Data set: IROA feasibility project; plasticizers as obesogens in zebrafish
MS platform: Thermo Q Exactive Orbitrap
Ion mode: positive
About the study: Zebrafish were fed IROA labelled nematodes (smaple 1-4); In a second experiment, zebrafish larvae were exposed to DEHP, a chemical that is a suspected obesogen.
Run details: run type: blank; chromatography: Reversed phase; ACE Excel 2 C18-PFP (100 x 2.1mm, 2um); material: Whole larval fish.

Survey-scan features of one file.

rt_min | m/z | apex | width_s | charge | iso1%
0.07 | 131.533 | 5.9e5 | 1 | - | -
0.07 | 224.011 | 4.8e5 | 1 | - | -
0.07 | 117.139 | 4.5e5 | 1 | - | -
0.07 | 91.009 | 4.1e5 | 1 | - | -
0.07 | 98.512 | 2.1e8 | 1 | - | -
0.07 | 182.985 | 5.0e7 | 1 | 1 | 5
0.07 | 141.958 | 3.8e7 | 1 | 1 | 2
0.07 | 98.014 | 2.4e7 | 1 | - | -
0.07 | 90.526 | 1.8e7 | 2 | - | -
0.07 | 99.512 | 1.7e7 | 1 | - | -
0.07 | 113.963 | 1.6e7 | 1 | 1 | 2
0.07 | 97.515 | 1.5e7 | 1 | - | -
0.07 | 102.034 | 1.4e7 | 1 | - | -
0.07 | 77.999 | 8.6e6 | 1 | - | -
0.07 | 100.510 | 6.4e6 | 1 | - | -
0.07 | 154.990 | 6.0e6 | 1 | 1 | 3
0.07 | 81.521 | 5.6e6 | 1 | - | -
0.07 | 181.988 | 5.4e6 | 1 | - | -
0.07 | 140.961 | 5.0e6 | 1 | - | -
0.07 | 159.969 | 4.3e6 | 1 | - | -
0.07 | 167.012 | 2.6e6 | 1 | 1 | 5
0.07 | 139.963 | 2.4e6 | 1 | - | -
0.07 | 87.004 | 2.2e6 | 1 | 1 | 7
0.07 | 112.967 | 2.0e6 | 1 | - | -
0.07 | 83.061 | 1.5e6 | 1 | - | -
0.07 | 148.474 | 1.3e6 | 1 | - | -
0.07 | 102.535 | 1.2e6 | 1 | - | -
0.07 | 77.500 | 1.2e6 | 1 | - | -
0.07 | 91.027 | 1.2e6 | 2 | - | -
0.07 | 100.011 | 1.1e6 | 1 | - | -
0.07 | 101.509 | 8.3e5 | 1 | - | -
0.07 | 131.974 | 7.7e5 | 1 | - | -
0.07 | 136.966 | 7.1e5 | 1 | - | -
0.07 | 142.977 | 5.3e5 | 1 | - | -
0.07 | 158.972 | 5.2e5 | 1 | - | -
0.07 | 72.937 | 5.0e5 | 1 | - | -
0.07 | 100.932 | 4.9e5 | 1 | - | -
0.07 | 105.520 | 4.9e5 | 1 | - | -
0.07 | 300.920 | 4.3e5 | 1 | - | -
0.07 | 145.954 | 4.3e5 | 1 | - | -
0.07 | 157.479 | 4.2e5 | 1 | - | -
0.07 | 86.506 | 4.2e5 | 1 | - | -
0.07 | 107.517 | 4.1e5 | 1 | - | -
0.07 | 153.993 | 4.0e5 | 1 | - | -
0.07 | 127.961 | 3.9e5 | 1 | - | -
0.07 | 108.518 | 6.3e5 | 1 | - | -
0.07 | 162.998 | 5.6e5 | 20 | - | -
0.08 | 158.961 | 2.4e6 | 10 | - | -
0.08 | 171.992 | 1.9e6 | 3 | 1 | 4
0.08 | 130.966 | 1.9e6 | 2 | 1 | 1
0.08 | 199.987 | 5.0e5 | 5 | - | -
0.08 | 90.055 | 4.4e5 | 33 | 1 | 5
0.09 | 118.086 | 1.2e6 | 34 | 1 | 6
0.09 | 148.977 | 7.2e5 | 15 | 1 | 2
0.16 | 176.972 | 4.1e5 | 26 | - | -
0.45 | 159.969 | 1.3e6 | 28 | - | -
0.56 | 176.013 | 4.0e5 | 4 | 1 | 5
0.57 | 148.019 | 1.2e6 | 4 | 1 | 6
0.57 | 139.982 | 6.1e5 | 29 | - | -
0.58 | 158.002 | 3.6e6 | 4 | 1 | 4
0.58 | 120.024 | 3.4e6 | 4 | 1 | 2
0.58 | 130.008 | 3.2e6 | 4 | 1 | 3
0.58 | 143.039 | 1.1e6 | 4 | - | -
0.58 | 106.992 | 4.3e5 | 4 | - | -
0.60 | 102.013 | 7.8e5 | 4 | - | -
0.60 | 145.035 | 5.1e5 | 3 | 1 | 6
0.60 | 88.023 | 4.0e6 | 4 | 1 | 1
0.60 | 151.950 | 2.5e6 | 3 | 1 | 13
0.60 | 110.009 | 1.7e6 | 3 | 1 | 2
0.60 | 151.035 | 1.5e6 | 3 | - | -
0.60 | 167.012 | 1.2e6 | 3 | 1 | 6
0.60 | 122.019 | 9.6e5 | 3 | 1 | 2
0.60 | 100.033 | 6.5e5 | 4 | - | -
0.60 | 132.004 | 3.7e5 | 3 | - | -
0.60 | 90.526 | 2.7e7 | 3 | 1 | 0
0.60 | 125.986 | 9.8e6 | 3 | 1 | 3
0.60 | 79.018 | 6.5e6 | 3 | 1 | 0
0.60 | 143.996 | 3.4e6 | 3 | 1 | 3
0.60 | 70.013 | 2.4e6 | 3 | - | -
0.60 | 81.521 | 2.1e6 | 3 | - | -
0.60 | 82.537 | 2.0e6 | 3 | 1 | 1
0.60 | 91.027 | 1.8e6 | 3 | - | -
0.60 | 102.034 | 1.5e6 | 3 | - | -
0.60 | 167.963 | 1.2e6 | 3 | - | -
0.60 | 102.970 | 7.0e5 | 3 | - | -
0.60 | 169.960 | 6.9e5 | 3 | 1 | 14
0.61 | 99.531 | 8.8e6 | 4 | 1 | 0
0.61 | 128.019 | 2.5e6 | 3 | - | -
0.61 | 84.960 | 1.9e6 | 3 | 1 | 1
0.61 | 149.952 | 4.1e6 | 3 | - | -
0.61 | 190.979 | 2.2e6 | 3 | 1 | 5
0.61 | 194.975 | 8.6e5 | 3 | - | -
0.62 | 140.068 | 1.6e6 | 2 | 1 | 5
0.63 | 152.946 | 1.5e6 | 1 | - | -
0.63 | 170.956 | 4.7e5 | 1 | - | -
0.63 | 220.935 | 2.0e6 | 2 | 1 | 3
0.63 | 288.921 | 1.9e6 | 2 | 1 | 5
0.63 | 356.908 | 8.0e5 | 2 | 1 | 6
0.63 | 424.895 | 6.8e5 | 2 | 1 | 6
0.63 | 196.961 | 4.4e5 | 2 | - | -
0.63 | 83.060 | 8.3e5 | 4 | 1 | 6
0.63 | 492.884 | 3.8e5 | 2 | 1 | 8
0.64 | 83.022 | 7.7e5 | 4 | - | -
0.65 | 702.860 | 4.3e6 | 1 | 1 | 11
0.65 | 634.875 | 3.6e6 | 1 | 1 | 11
0.65 | 770.850 | 2.8e6 | 1 | 1 | 11
0.65 | 838.832 | 2.0e6 | 1 | 1 | 13
0.65 | 668.868 | 1.2e6 | 1 | 1 | 10
0.65 | 906.823 | 1.2e6 | 1 | 1 | 14
0.65 | 736.858 | 8.5e5 | 1 | 1 | 12
0.65 | 600.879 | 8.4e5 | 1 | - | -
0.65 | 974.813 | 8.4e5 | 1 | 1 | 17
0.65 | 804.841 | 7.1e5 | 1 | 1 | 18
0.65 | 872.831 | 4.6e5 | 1 | 1 | 14
0.65 | 226.951 | 1.2e8 | 2 | 1 | 3
0.65 | 362.925 | 1.7e7 | 2 | 1 | 6
0.65 | 430.914 | 1.3e7 | 2 | 1 | 7
0.65 | 294.938 | 1.2e7 | 2 | 1 | 4
0.65 | 498.901 | 5.6e6 | 1 | 1 | 9
0.65 | 566.886 | 4.5e6 | 1 | 1 | 9
0.65 | 90.976 | 6.6e7 | 2 | 1 | 1
0.65 | 158.964 | 4.8e7 | 2 | - | -
0.65 | 82.026 | 3.3e6 | 4 | - | -
0.65 | 692.833 | 1.5e6 | 1 | - | -
0.65 | 760.820 | 1.1e6 | 1 | - | -
0.65 | 828.806 | 7.8e5 | 1 | - | -
0.65 | 626.845 | 4.5e5 | 1 | - | -
0.65 | 629.863 | 4.3e5 | 1 | - | -
0.65 | 160.968 | 4.2e5 | 2 | - | -
0.66 | 420.882 | 4.6e6 | 1 | 1 | 7
0.66 | 488.871 | 2.5e6 | 1 | - | -
0.66 | 556.857 | 1.8e6 | 1 | - | -
0.66 | 624.848 | 1.4e6 | 1 | - | -
0.66 | 682.807 | 9.6e5 | 1 | - | -
0.66 | 558.856 | 5.9e5 | 1 | - | -
0.66 | 684.800 | 5.8e5 | 1 | - | -
0.66 | 352.897 | 6.2e6 | 1 | 1 | 5
0.66 | 284.908 | 4.4e6 | 1 | 1 | 4
0.66 | 410.856 | 3.0e6 | 1 | 1 | 6
0.66 | 478.843 | 1.6e6 | 1 | - | -
0.66 | 546.830 | 1.3e6 | 1 | - | -
0.66 | 480.841 | 1.1e6 | 1 | - | -
0.66 | 614.815 | 8.4e5 | 1 | - | -
0.66 | 548.825 | 7.6e5 | 1 | - | -
0.66 | 606.783 | 7.0e5 | 1 | - | -
0.66 | 674.772 | 6.9e5 | 1 | - | -
0.66 | 604.790 | 6.9e5 | 1 | - | -
0.66 | 672.775 | 6.7e5 | 1 | - | -
0.66 | 616.816 | 6.3e5 | 1 | - | -
0.66 | 732.732 | 5.2e5 | 1 | - | -
0.66 | 740.763 | 4.9e5 | 1 | - | -
0.66 | 742.757 | 4.4e5 | 1 | - | -
0.66 | 216.922 | 4.8e7 | 2 | 1 | 2
0.66 | 342.867 | 3.8e6 | 1 | 1 | 4
0.66 | 468.816 | 1.2e6 | 1 | - | -
0.66 | 470.810 | 1.1e6 | 1 | - | -
0.66 | 536.801 | 8.5e5 | 1 | - | -
0.66 | 538.800 | 8.3e5 | 1 | - | -
0.66 | 596.759 | 7.5e5 | 1 | - | -
0.66 | 594.759 | 5.6e5 | 1 | - | -
0.66 | 664.745 | 5.3e5 | 1 | - | -
0.66 | 472.808 | 4.0e5 | 1 | - | -
0.66 | 346.861 | 3.9e5 | 1 | - | -
0.66 | 722.705 | 3.8e5 | 1 | - | -
0.67 | 274.881 | 5.1e6 | 2 | 1 | 2
0.67 | 400.827 | 2.6e6 | 1 | 1 | 3
0.67 | 460.780 | 1.6e6 | 1 | 1 | 4
0.67 | 528.770 | 8.7e5 | 1 | - | -
0.67 | 586.731 | 8.6e5 | 1 | 1 | 21
0.67 | 404.821 | 8.0e5 | 1 | - | -
0.67 | 526.775 | 7.9e5 | 1 | - | -
0.67 | 654.716 | 6.3e5 | 1 | - | -
0.67 | 644.688 | 5.5e5 | 1 | - | -
0.67 | 278.875 | 5.5e5 | 2 | - | -
0.67 | 584.730 | 4.8e5 | 1 | - | -
0.67 | 530.765 | 4.4e5 | 1 | - | -
0.67 | 712.675 | 3.8e5 | 1 | - | -
0.67 | 656.715 | 3.8e5 | 1 | - | -
0.67 | 148.935 | 5.7e6 | 2 | 1 | 1
0.67 | 209.089 | 3.8e6 | 1 | 1 | 7
0.67 | 332.838 | 3.3e6 | 2 | 1 | 3
0.67 | 390.797 | 2.7e6 | 1 | - | -
0.67 | 458.784 | 1.3e6 | 1 | - | -
0.67 | 518.743 | 1.1e6 | 1 | - | -
0.67 | 336.833 | 9.8e5 | 2 | - | -
0.67 | 520.738 | 7.9e5 | 1 | - | -
0.67 | 578.698 | 7.8e5 | 1 | - | -
0.67 | 516.743 | 7.3e5 | 1 | - | -
0.67 | 704.641 | 4.7e5 | 1 | - | -
0.67 | 646.686 | 4.2e5 | 1 | - | -
0.67 | 702.643 | 4.2e5 | 1 | - | -
0.67 | 574.699 | 3.6e5 | 1 | - | -
0.67 | 206.894 | 2.0e7 | 2 | 1 | 1
0.67 | 392.794 | 3.3e6 | 2 | 1 | 3
0.67 | 210.887 | 2.2e6 | 2 | - | -
0.67 | 450.754 | 2.1e6 | 2 | - | -
0.67 | 448.755 | 1.3e6 | 2 | - | -
0.67 | 452.749 | 1.3e6 | 2 | - | -
0.67 | 576.698 | 8.1e5 | 1 | - | -
0.67 | 506.713 | 6.9e5 | 2 | - | -
0.67 | 636.658 | 5.5e5 | 1 | - | -
0.67 | 634.660 | 5.0e5 | 1 | - | -
0.67 | 694.611 | 4.8e5 | 1 | 1 | 25
0.67 | 512.705 | 4.4e5 | 1 | - | -
0.67 | 564.672 | 4.3e5 | 1 | - | -
0.67 | 454.746 | 4.0e5 | 2 | - | -
0.68 | 264.852 | 8.1e6 | 2 | 1 | 2
0.68 | 322.810 | 3.8e6 | 2 | - | -
0.68 | 268.847 | 2.6e6 | 2 | - | -
0.68 | 508.710 | 1.3e6 | 2 | - | -
0.68 | 510.707 | 9.5e5 | 2 | - | -
0.68 | 566.670 | 8.9e5 | 1 | - | -
0.68 | 568.665 | 7.8e5 | 1 | - | -
0.68 | 626.623 | 7.1e5 | 1 | - | -
0.68 | 570.663 | 5.2e5 | 1 | - | -
0.68 | 684.588 | 4.4e5 | 2 | - | -
0.68 | 628.621 | 4.1e5 | 1 | - | -
0.68 | 686.580 | 3.8e5 | 1 | - | -
0.68 | 752.569 | 3.7e5 | 1 | - | -
0.68 | 324.808 | 5.0e6 | 2 | 1 | 1
0.68 | 624.627 | 5.7e5 | 1 | - | -
0.68 | 328.801 | 4.7e5 | 2 | - | -
0.68 | 682.589 | 3.8e5 | 1 | - | -
0.68 | 80.948 | 5.2e7 | 2 | - | -
0.68 | 382.767 | 4.1e6 | 2 | 1 | 1
0.68 | 440.726 | 2.4e6 | 2 | - | -
0.68 | 380.768 | 2.4e6 | 2 | - | -
0.68 | 442.721 | 2.0e6 | 1 | - | -
0.68 | 498.685 | 1.4e6 | 1 | - | -
0.68 | 500.682 | 1.4e6 | 1 | - | -
0.68 | 438.728 | 1.4e6 | 2 | - | -
0.68 | 444.720 | 8.5e5 | 2 | - | -
0.68 | 386.761 | 7.4e5 | 2 | - | -
0.68 | 502.675 | 6.9e5 | 1 | - | -
0.68 | 618.592 | 5.8e5 | 1 | - | -
0.68 | 496.684 | 5.7e5 | 1 | - | -
0.68 | 800.501 | 3.7e5 | 1 | - | -
0.68 | 802.497 | 3.7e5 | 1 | - | -
0.69 | 558.638 | 1.0e6 | 1 | - | -
0.69 | 556.639 | 9.0e5 | 1 | - | -
0.69 | 616.598 | 8.1e5 | 1 | - | -
0.69 | 560.634 | 7.0e5 | 1 | - | -
0.69 | 614.600 | 5.9e5 | 1 | 1 | 22
0.69 | 792.469 | 5.0e5 | 1 | - | -
0.69 | 674.557 | 4.7e5 | 1 | - | -
0.69 | 790.475 | 4.4e5 | 1 | - | -
0.69 | 676.555 | 4.4e5 | 1 | - | -
0.69 | 732.515 | 3.8e5 | 1 | - | -
0.69 | 138.906 | 2.0e7 | 2 | - | -
0.69 | 82.945 | 1.9e7 | 2 | - | -
0.69 | 140.903 | 1.4e7 | 2 | - | -
0.69 | 200.859 | 4.0e6 | 2 | - | -
0.69 | 142.900 | 2.2e6 | 2 | - | -
0.69 | 202.856 | 4.5e5 | 2 | - | -
0.69 | 734.512 | 3.9e5 | 1 | - | -
0.69 | 256.821 | 1.9e7 | 2 | - | -
0.69 | 254.824 | 1.4e7 | 2 | - | -
0.69 | 196.864 | 1.3e7 | 2 | - | -
0.69 | 198.861 | 1.2e7 | 2 | - | -
0.69 | 258.817 | 9.0e6 | 2 | - | -
0.69 | 314.779 | 8.2e6 | 2 | - | -
0.69 | 372.737 | 6.6e6 | 1 | - | -
0.69 | 316.775 | 5.7e6 | 2 | - | -
0.69 | 312.781 | 5.4e6 | 2 | - | -
0.69 | 374.734 | 5.1e6 | 1 | - | -
0.69 | 430.694 | 4.8e6 | 1 | - | -
0.69 | 432.694 | 4.4e6 | 1 | - | -
0.69 | 370.741 | 3.3e6 | 1 | - | -
0.69 | 490.650 | 2.7e6 | 1 | - | -
0.69 | 488.656 | 2.5e6 | 1 | - | -
0.69 | 434.690 | 2.4e6 | 1 | - | -
0.69 | 376.731 | 2.3e6 | 1 | - | -
0.69 | 606.571 | 2.3e6 | 1 | - | -
0.69 | 428.700 | 2.1e6 | 1 | - | -
0.69 | 548.611 | 2.1e6 | 1 | - | -
0.69 | 260.813 | 1.9e6 | 2 | - | -
0.69 | 608.566 | 1.9e6 | 1 | 1 | 19
0.69 | 492.648 | 1.7e6 | 1 | - | -
0.69 | 318.772 | 1.7e6 | 2 | - | -
0.69 | 546.612 | 1.6e6 | 1 | - | -
0.69 | 550.607 | 1.5e6 | 1 | - | -
0.69 | 782.439 | 1.5e6 | 1 | 1 | 25
0.69 | 604.571 | 1.4e6 | 1 | 1 | 31
0.69 | 780.440 | 1.3e6 | 1 | 1 | 23
0.69 | 486.659 | 9.9e5 | 1 | - | -
0.69 | 664.525 | 9.1e5 | 1 | - | -
0.69 | 666.520 | 8.4e5 | 1 | - | -
0.69 | 436.686 | 7.9e5 | 1 | - | -
0.69 | 552.605 | 7.7e5 | 1 | - | -
0.69 | 494.643 | 6.8e5 | 1 | - | -
0.69 | 724.486 | 6.7e5 | 1 | - | -
0.69 | 607.565 | 6.7e5 | 1 | - | -
0.69 | 544.617 | 6.0e5 | 1 | - | -
0.69 | 668.524 | 6.0e5 | 1 | - | -
0.69 | 662.531 | 6.0e5 | 1 | - | -
0.69 | 786.434 | 5.9e5 | 1 | - | -
0.69 | 778.448 | 5.8e5 | 1 | 1 | 26
0.69 | 722.483 | 5.6e5 | 1 | - | -
0.69 | 726.478 | 5.5e5 | 1 | - | -
0.69 | 378.729 | 5.2e5 | 1 | - | -
0.69 | 636.544 | 4.6e5 | 1 | - | -
0.69 | 637.542 | 4.5e5 | 1 | 1 | 57
0.69 | 635.547 | 4.2e5 | 1 | - | -
0.69 | 602.573 | 3.8e5 | 1 | 1 | 23
0.71 | 175.118 | 4.6e5 | 1 | 1 | 7
0.72 | 83.060 | 1.6e6 | 5 | 1 | 6
0.73 | 106.086 | 3.9e5 | 2 | 1 | 4
0.75 | 157.170 | 1.5e6 | 3 | 1 | 10
0.77 | 150.113 | 7.7e5 | 2 | 1 | 6
0.77 | 172.956 | 4.6e5 | 7 | 1 | 4
0.78 | 120.102 | 1.4e6 | 2 | 1 | 5
0.79 | 164.128 | 8.8e5 | 2 | 1 | 8
0.80 | 118.086 | 3.0e6 | 8 | 1 | 5
0.84 | 116.071 | 8.2e5 | 2 | 1 | 5
0.89 | 135.096 | 2.1e7 | 2 | 1 | 4
0.92 | 114.066 | 6.8e5 | 2 | 1 | 4
0.94 | 155.054 | 6.0e5 | 2 | 1 | 3
1.16 | 79.021 | 4.4e5 | 3 | 1 | 3
1.19 | 140.068 | 6.3e5 | 51 | 1 | 5
1.20 | 115.029 | 1.1e6 | 2 | - | -
1.20 | 103.520 | 7.7e5 | 2 | - | -
1.20 | 174.991 | 4.9e5 | 2 | 1 | 4
1.44 | 129.052 | 7.7e5 | 3 | 1 | 5
1.63 | 97.028 | 9.6e5 | 3 | 1 | 6
1.63 | 115.039 | 3.7e5 | 3 | 1 | 5
1.64 | 113.060 | 4.0e5 | 4 | 1 | 6
1.72 | 102.034 | 6.1e5 | 63 | - | -
1.75 | 130.050 | 1.5e6 | 3 | 1 | 6
1.83 | 160.031 | 8.3e5 | 4 | 1 | 2
1.83 | 134.035 | 7.9e6 | 3 | - | -
1.83 | 221.036 | 7.4e6 | 3 | 1 | 0
1.83 | 216.081 | 5.9e6 | 3 | 1 | 0
1.83 | 148.523 | 3.9e6 | 4 | 1 | 2
1.83 | 152.046 | 3.7e6 | 3 | 1 | 0
1.83 | 181.043 | 2.7e6 | 3 | - | -
1.83 | 218.028 | 1.9e6 | 3 | 1 | 3
1.83 | 199.054 | 1.6e6 | 3 | - | -
1.83 | 163.033 | 1.3e6 | 3 | - | -
1.83 | 145.023 | 1.3e6 | 3 | - | -
1.83 | 125.018 | 5.2e5 | 4 | - | -
1.83 | 283.007 | 3.7e5 | 4 | - | -
1.84 | 157.528 | 2.9e6 | 3 | 1 | 2
1.84 | 139.517 | 5.5e5 | 4 | - | -
1.95 | 139.050 | 4.4e5 | 3 | 1 | 7
1.98 | 152.071 | 5.6e5 | 4 | 1 | 8
2.02 | 116.053 | 9.6e5 | 4 | - | -
2.21 | 132.102 | 3.9e5 | 4 | 1 | 8
2.23 | 105.037 | 1.0e6 | 3 | - | -
2.49 | 142.164 | 1.8e7 | 4 | 1 | 6
2.49 | 96.159 | 9.2e5 | 4 | 1 | 5
2.50 | 141.158 | 2.1e6 | 4 | - | -
2.53 | 125.986 | 2.8e6 | 465 | 1 | 4
2.53 | 132.102 | 4.8e5 | 4 | - | -
2.53 | 138.122 | 3.7e7 | 4 | 1 | 0
2.53 | 91.113 | 2.7e6 | 4 | - | -
2.53 | 137.119 | 9.6e5 | 4 | - | -
2.54 | 141.958 | 2.3e6 | 312 | - | -
2.54 | 79.018 | 2.1e6 | 401 | 1 | 1
2.89 | 139.050 | 9.6e5 | 4 | 1 | 6
3.08 | 116.107 | 1.4e6 | 6 | 1 | 6
3.14 | 153.052 | 4.1e5 | 6 | - | -
3.38 | 188.101 | 1.1e7 | 5 | 1 | 3
3.38 | 171.075 | 9.3e5 | 5 | 1 | 4
3.39 | 182.081 | 7.2e5 | 5 | 1 | 10
3.39 | 142.095 | 5.5e5 | 5 | 1 | 3
3.41 | 128.019 | 4.4e5 | 300 | - | -
3.42 | 139.982 | 9.0e5 | 309 | - | -
4.59 | 88.023 | 2.2e6 | 327 | - | -
4.59 | 102.034 | 3.9e5 | 83 | - | -
5.19 | 84.960 | 9.7e5 | 229 | - | -
5.28 | 102.970 | 6.0e5 | 215 | - | -
5.35 | 159.969 | 1.5e6 | 311 | - | -
5.35 | 143.996 | 1.4e6 | 330 | - | -
5.46 | 83.022 | 4.5e5 | 239 | - | -
5.62 | 152.071 | 4.5e5 | 7 | 1 | 8
5.66 | 182.985 | 1.4e6 | 333 | - | -
6.08 | 90.055 | 5.3e5 | 58 | - | -
6.28 | 172.106 | 4.0e7 | 3 | 1 | 3
6.28 | 126.101 | 5.9e6 | 3 | 1 | 2
6.28 | 166.086 | 2.3e6 | 3 | 1 | 9
6.28 | 171.103 | 1.6e6 | 3 | - | -
6.28 | 83.061 | 1.5e6 | 3 | 1 | 5
6.28 | 156.138 | 8.0e5 | 3 | 1 | 9
6.28 | 120.081 | 3.7e5 | 2 | 1 | 9
6.28 | 102.128 | 6.1e5 | 11 | - | -
6.29 | 162.998 | 5.8e5 | 116 | - | -
6.48 | 157.083 | 6.3e5 | 4 | 1 | 6
6.51 | 219.125 | 5.9e5 | 3 | - | -
6.62 | 107.541 | 4.5e5 | 2 | - | -
6.62 | 139.073 | 1.5e6 | 2 | 1 | 6
6.62 | 119.049 | 6.4e5 | 3 | - | -
6.62 | 99.080 | 6.0e5 | 3 | 1 | 8
6.62 | 116.546 | 3.8e5 | 2 | - | -
6.64 | 194.118 | 1.1e6 | 12 | - | -
6.65 | 217.104 | 1.3e6 | 2 | 1 | 9
6.65 | 195.122 | 9.8e5 | 2 | 1 | 8
6.67 | 224.110 | 4.4e5 | 2 | 1 | 15
6.67 | 232.128 | 9.2e5 | 2 | - | -
6.75 | 70.013 | 9.6e5 | 72 | - | -
6.77 | 244.129 | 3.7e5 | 2 | - | -
